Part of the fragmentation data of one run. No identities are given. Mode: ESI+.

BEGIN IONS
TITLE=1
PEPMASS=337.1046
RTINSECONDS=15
66.8803 12
80.9479 999
82.9449 49
90.9767 131
96.9217 22
140.0674 41
148.1377 15
215.0242 15
220.9335 24
278.8928 46
337.1049 140
END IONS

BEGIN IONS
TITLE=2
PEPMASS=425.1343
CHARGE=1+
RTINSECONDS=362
90.9767 127
240.1557 65
357.1465 999
END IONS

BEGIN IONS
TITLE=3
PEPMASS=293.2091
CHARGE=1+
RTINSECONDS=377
54.8989 50
57.0703 127
80.9325 57
95.0492 105
131.0852 69
175.9622 68
179.1408 70
228.1936 65
247.2051 148
275.2023 101
293.2090 999
END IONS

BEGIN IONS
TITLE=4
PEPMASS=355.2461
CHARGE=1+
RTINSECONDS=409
57.0703 58
69.0702 60
73.9744 55
77.8882 63
81.0700 200
83.0857 81
93.0705 62
95.0854 153
97.1009 67
130.9974 64
155.1421 82
355.2450 999
END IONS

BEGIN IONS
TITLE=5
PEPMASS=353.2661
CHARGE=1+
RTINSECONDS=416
73.9874 55
80.9478 70
81.0703 75
90.9766 122
95.0855 103
142.9394 90
214.9421 76
353.2650 999
END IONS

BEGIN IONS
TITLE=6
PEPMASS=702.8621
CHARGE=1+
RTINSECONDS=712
72.9416 38
83.8707 33
90.9765 468
96.8530 40
99.1322 37
120.0233 38
141.0542 37
158.9640 533
226.9513 999
360.2466 44
362.9255 133
502.3566 57
566.1453 42
END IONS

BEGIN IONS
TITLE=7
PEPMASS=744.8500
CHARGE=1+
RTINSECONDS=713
64.9777 646
65.0453 31
69.9069 36
87.0201 35
90.9765 60
154.0471 37
200.9520 999
272.1689 44
288.2238 41
336.9278 264
369.3350 52
396.8110 44
END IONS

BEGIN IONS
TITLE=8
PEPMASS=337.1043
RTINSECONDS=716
64.9777 999
70.0171 42
82.0428 44
200.9517 155
201.1833 49
253.8876 55
337.1047 532
END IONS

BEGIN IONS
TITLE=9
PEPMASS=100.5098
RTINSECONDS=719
55.0546 19
55.9349 21
56.9426 18
57.9352 198
58.9330 29
58.9430 54
58.9608 34
59.0608 51
59.9306 999
72.9373 534
74.9357 18
75.9455 75
77.9408 12
88.0043 12
89.0019 237
90.9476 367
93.9559 75
98.0072 116
END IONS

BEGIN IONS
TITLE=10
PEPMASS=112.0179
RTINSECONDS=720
59.9306 10
70.9420 999
79.9966 13
88.0043 27
88.9523 680
89.0019 473
97.0094 15
98.0072 230
106.9628 204
107.0122 12
END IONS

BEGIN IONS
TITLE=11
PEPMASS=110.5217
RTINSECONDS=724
55.9348 10
69.9336 17
72.9372 47
77.9988 147
87.0040 999
88.0041 139
90.9476 47
96.0091 67
97.0094 57
99.0135 11
108.9581 26
END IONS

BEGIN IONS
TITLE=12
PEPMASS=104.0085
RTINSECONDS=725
58.0655 16
60.9581 13
60.9868 49
62.9294 401
78.9971 150
97.0075 999
99.0032 62
END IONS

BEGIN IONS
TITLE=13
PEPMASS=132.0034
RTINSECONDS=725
62.9294 339
72.9373 999
73.0287 42
88.0042 403
89.0020 134
90.9032 298
90.9476 640
97.0093 216
98.0071 87
99.0032 229
100.0244 30
103.9558 29
108.9137 38
108.9582 191
113.9636 582
115.9639 74
121.9660 296
122.0191 504
END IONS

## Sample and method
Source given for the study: environmental samples
Acquired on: Q Exactive
Preparation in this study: Extraction in 7:3 MeOH:water (bulk) or 9:1 ethanol:water (swabs), Oasis HLB SPE, Vanquish UHPLC Kinetex C18, Q Exactive positive-mode DDA.
Method: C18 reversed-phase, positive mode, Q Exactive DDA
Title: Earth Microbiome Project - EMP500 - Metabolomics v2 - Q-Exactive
